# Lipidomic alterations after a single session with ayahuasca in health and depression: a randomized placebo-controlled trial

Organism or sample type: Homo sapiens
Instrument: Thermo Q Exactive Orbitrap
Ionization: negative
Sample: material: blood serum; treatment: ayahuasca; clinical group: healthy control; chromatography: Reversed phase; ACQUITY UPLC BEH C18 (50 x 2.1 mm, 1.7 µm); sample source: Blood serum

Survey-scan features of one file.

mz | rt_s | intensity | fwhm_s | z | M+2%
378.9849 | 521 | 9.1e4 | 8 | - | -
621.2079 | 522 | 3.2e5 | 25 | - | -
621.2618 | 522 | 3.0e5 | 44 | - | -
369.3011 | 522 | 2.3e5 | 25 | - | -
663.5292 | 522 | 2.1e5 | 15 | - | -
243.1600 | 522 | 2.1e5 | 15 | - | -
239.1289 | 522 | 2.0e5 | 84 | - | -
360.9773 | 522 | 1.7e5 | 11 | - | -
909.5498 | 522 | 1.5e5 | 6 | - | -
142.0120 | 522 | 1.4e5 | 4 | - | -
123.9020 | 522 | 1.1e5 | 3 | - | -
391.3158 | 523 | 4.0e5 | 32 | - | -
545.2845 | 523 | 3.7e5 | 20 | - | -
101.0608 | 523 | 2.2e5 | 34 | - | -
408.2866 | 523 | 2.1e5 | 15 | - | -
510.3539 | 523 | 1.8e5 | 12 | - | -
241.1446 | 523 | 1.6e5 | 26 | - | -
356.9649 | 523 | 1.3e5 | 7 | - | -
171.0199 | 523 | 1.2e5 | 5 | - | -
397.3316 | 523 | 1.0e5 | 7 | - | -
465.3612 | 523 | 3.4e5 | 55 | - | -
542.3002 | 523 | 3.4e5 | 8 | - | -
515.2812 | 523 | 3.4e5 | 49 | - | -
693.3017 | 523 | 2.8e5 | 17 | - | -
522.2385 | 523 | 2.5e5 | 17 | - | -
317.1603 | 523 | 2.3e5 | 28 | - | -
913.5571 | 523 | 2.2e5 | 13 | - | -
354.0142 | 523 | 2.0e5 | 15 | - | -
529.2694 | 523 | 1.6e5 | 16 | - | -
209.0670 | 523 | 1.6e5 | 8 | - | -
301.0775 | 523 | 1.5e5 | 8 | - | -
226.1450 | 523 | 1.5e5 | 7 | - | -
691.5601 | 524 | 3.2e5 | 7 | - | -
417.3407 | 524 | 3.2e5 | 33 | - | -
657.3706 | 524 | 2.7e5 | 11 | - | -
304.9642 | 524 | 2.6e5 | 54 | - | -
839.5738 | 524 | 2.6e5 | 23 | - | -
698.3286 | 524 | 2.6e5 | 52 | - | -
551.3431 | 524 | 2.5e5 | 12 | - | -
225.1133 | 524 | 2.3e5 | 4 | - | -
387.2031 | 524 | 1.9e5 | 41 | - | -
327.2540 | 524 | 1.8e5 | 16 | - | -
699.4692 | 524 | 1.7e5 | 6 | - | -
375.2027 | 524 | 1.6e5 | 10 | - | -
565.2677 | 524 | 1.5e5 | 8 | - | -
411.3483 | 524 | 1.4e5 | 4 | - | -
345.2285 | 524 | 1.3e5 | 6 | - | -
215.1289 | 524 | 1.2e5 | 9 | - | -
465.5812 | 525 | 4.5e5 | 15 | - | -
495.3370 | 525 | 4.2e5 | 44 | - | -
793.5679 | 525 | 3.1e5 | 22 | - | -
544.2308 | 525 | 3.0e5 | 25 | - | -
605.2524 | 525 | 2.8e5 | 6 | - | -
242.1761 | 525 | 2.8e5 | 53 | - | -
374.3011 | 525 | 2.5e5 | 4 | - | -
270.2525 | 525 | 2.5e5 | 9 | - | -
681.3019 | 525 | 2.4e5 | 11 | - | -
525.3093 | 525 | 2.3e5 | 70 | - | -
299.1497 | 525 | 2.3e5 | 11 | - | -
466.2653 | 525 | 2.1e5 | 23 | - | -
116.2039 | 525 | 2.0e5 | 54 | - | -
357.1919 | 525 | 1.8e5 | 47 | - | -
393.1709 | 525 | 1.7e5 | 15 | - | -
134.8652 | 525 | 1.7e5 | 9 | - | -
853.5351 | 525 | 1.7e5 | 15 | - | -
183.0330 | 525 | 1.7e5 | 36 | - | -
343.1760 | 525 | 1.7e5 | 14 | - | -
558.3019 | 525 | 1.6e5 | 5 | - | -
695.2464 | 525 | 1.5e5 | 7 | - | -
403.2330 | 525 | 1.4e5 | 5 | - | -
509.3160 | 525 | 1.4e5 | 7 | - | -
299.1863 | 525 | 1.1e5 | 10 | - | -
391.3058 | 526 | 2.8e5 | 9 | - | -
203.0294 | 526 | 2.7e5 | 8 | - | -
199.0455 | 526 | 2.3e5 | 46 | - | -
318.9952 | 526 | 2.1e5 | 27 | - | -
509.3337 | 526 | 1.7e5 | 16 | - | -
476.9855 | 526 | 1.6e5 | 8 | - | -
192.1395 | 526 | 1.4e5 | 7 | - | -
159.1025 | 526 | 1.4e5 | 6 | - | -
301.1656 | 526 | 1.4e5 | 5 | - | -
433.3167 | 526 | 1.3e5 | 15 | - | -
229.0449 | 526 | 1.2e5 | 11 | - | -
137.0273 | 526 | 3.8e5 | 4 | - | -
484.2646 | 526 | 3.3e5 | 55 | - | -
445.2670 | 526 | 2.8e5 | 5 | - | -
637.3057 | 526 | 2.5e5 | 38 | - | -
173.1181 | 526 | 1.9e5 | 14 | - | -
112.9823 | 526 | 1.4e5 | 8 | - | -
259.1552 | 526 | 1.4e5 | 12 | - | -
967.5506 | 526 | 1.2e5 | 4 | - | -
454.2915 | 527 | 4.1e5 | 17 | - | -
297.2800 | 527 | 2.6e5 | 69 | - | -
157.0505 | 527 | 1.6e5 | 10 | - | -
125.0971 | 527 | 1.5e5 | 12 | - | -
854.5365 | 527 | 1.4e5 | 9 | - | -
298.1567 | 527 | 1.3e5 | 7 | - | -
377.0036 | 528 | 2.1e5 | 11 | - | -
747.3301 | 528 | 1.8e5 | 7 | - | -
228.0454 | 529 | 2.4e5 | 10 | - | -
603.3063 | 529 | 2.0e5 | 23 | - | -
446.2605 | 529 | 1.6e5 | 17 | - | -
545.0142 | 529 | 1.5e5 | 9 | - | -
174.9923 | 529 | 1.1e5 | 6 | - | -
118.9695 | 529 | 2.3e5 | 35 | - | -
224.0233 | 529 | 1.9e5 | 28 | - | -
200.9450 | 529 | 1.8e5 | 16 | - | -
387.2762 | 529 | 1.5e5 | 4 | - | -
466.0350 | 529 | 1.5e5 | 5 | - | -
622.2644 | 529 | 1.4e5 | 10 | - | -
173.0817 | 529 | 1.4e5 | 13 | - | -
463.3285 | 530 | 2.4e5 | 13 | - | -
846.6187 | 530 | 2.3e5 | 39 | - | -
300.0807 | 530 | 2.3e5 | 32 | - | -
766.2871 | 530 | 2.2e5 | 8 | - | -
625.2870 | 530 | 1.9e5 | 9 | - | -
597.2183 | 530 | 1.6e5 | 25 | - | -
116.4532 | 530 | 1.3e5 | 79 | - | -
140.9730 | 531 | 1.4e5 | 7 | - | -
394.9810 | 531 | 1.3e5 | 9 | - | -
676.2927 | 531 | 3.2e5 | 5 | - | -
202.9968 | 531 | 2.2e5 | 18 | - | -
415.2335 | 531 | 2.1e5 | 15 | - | -
364.9856 | 531 | 1.8e5 | 8 | - | -
229.1444 | 531 | 1.2e5 | 16 | - | -
269.1393 | 531 | 1.0e5 | 6 | - | -
141.0111 | 532 | 3.3e5 | 8 | - | -
548.2602 | 532 | 2.3e5 | 4 | - | -
227.1654 | 532 | 2.0e5 | 69 | - | -
401.2188 | 532 | 1.4e5 | 13 | - | -
169.0170 | 532 | 1.4e5 | 4 | - | -
158.9888 | 532 | 1.1e5 | 6 | - | -
137.0274 | 533 | 3.9e5 | 6 | - | -
271.2282 | 533 | 1.7e5 | 9 | - | -
283.1917 | 534 | 1.7e5 | 12 | - | -
442.9796 | 534 | 1.6e5 | 18 | - | -
465.0329 | 534 | 3.8e5 | 8 | - | -
465.5673 | 534 | 3.5e5 | 7 | - | -
209.0043 | 534 | 1.3e5 | 4 | - | -
215.0099 | 535 | 2.6e5 | 35 | - | -
199.1340 | 535 | 1.8e5 | 16 | - | -
227.1289 | 535 | 1.5e5 | 8 | - | -
658.3727 | 535 | 1.5e5 | 4 | - | -
269.0131 | 535 | 1.4e5 | 29 | - | -
366.2707 | 535 | 1.3e5 | 6 | - | -
378.9844 | 535 | 1.2e5 | 6 | - | -
547.2954 | 536 | 4.3e5 | 22 | - | -
548.3140 | 536 | 2.9e5 | 14 | - | -
257.1396 | 536 | 2.3e5 | 79 | - | -
203.9826 | 536 | 1.9e5 | 28 | - | -
418.9137 | 536 | 1.3e5 | 5 | - | -
604.2527 | 536 | 4.1e5 | 52 | - | -
441.0165 | 536 | 1.9e5 | 4 | - | -
405.2135 | 536 | 1.3e5 | 6 | - | -
496.3397 | 536 | 1.2e5 | 6 | - | -
116.9285 | 536 | 1.1e5 | 6 | - | -
691.3389 | 537 | 2.0e5 | 13 | - | -
343.1758 | 537 | 1.4e5 | 8 | - | -
276.9312 | 537 | 1.4e5 | 6 | - | -
317.1968 | 537 | 1.3e5 | 6 | - | -
361.0120 | 537 | 1.2e5 | 5 | - | -
509.3597 | 538 | 4.0e5 | 6 | - | -
563.2745 | 538 | 3.6e5 | 15 | - | -
519.3489 | 538 | 2.5e5 | 30 | - | -
294.1794 | 538 | 1.4e5 | 16 | - | -
213.0154 | 538 | 1.4e5 | 8 | - | -
446.2607 | 539 | 2.1e5 | 6 | - | -
541.3470 | 539 | 2.0e5 | 33 | - | -
475.2536 | 539 | 1.8e5 | 11 | - | -
201.0769 | 539 | 1.6e5 | 27 | - | -
329.1603 | 539 | 1.5e5 | 11 | - | -
259.1189 | 539 | 1.4e5 | 25 | - | -
341.2700 | 539 | 1.3e5 | 10 | - | -
176.9810 | 539 | 1.2e5 | 6 | - | -
407.2933 | 539 | 2.1e5 | 12 | - | -
287.0446 | 539 | 2.1e5 | 35 | - | -
565.2673 | 539 | 2.0e5 | 10 | - | -
360.0169 | 539 | 1.9e5 | 66 | - | -
217.0897 | 539 | 1.8e5 | 6 | - | -
801.2623 | 539 | 1.6e5 | 7 | - | -
387.3293 | 539 | 1.5e5 | 14 | - | -
853.5334 | 539 | 1.4e5 | 4 | - | -
361.1868 | 539 | 1.3e5 | 6 | - | -
775.6130 | 540 | 4.6e5 | 4 | 1 | -
697.3269 | 540 | 4.3e5 | 10 | - | -
116.3283 | 540 | 2.8e5 | 58 | - | -
693.3015 | 540 | 2.6e5 | 22 | - | -
466.3538 | 540 | 2.3e5 | 13 | - | -
466.5782 | 540 | 2.2e5 | 34 | - | -
548.2974 | 540 | 2.2e5 | 15 | - | -
931.5667 | 540 | 1.7e5 | 5 | - | -
870.6237 | 540 | 1.6e5 | 5 | - | -
392.9051 | 540 | 1.4e5 | 9 | - | -
194.9886 | 540 | 1.4e5 | 7 | - | -
549.2952 | 540 | 1.4e5 | 9 | - | -
433.3160 | 540 | 1.4e5 | 4 | - | -
465.0346 | 541 | 4.6e5 | 16 | - | -
151.0399 | 541 | 3.5e5 | 5 | - | -
840.5774 | 541 | 2.8e5 | 10 | - | -
629.3011 | 541 | 2.1e5 | 5 | - | -
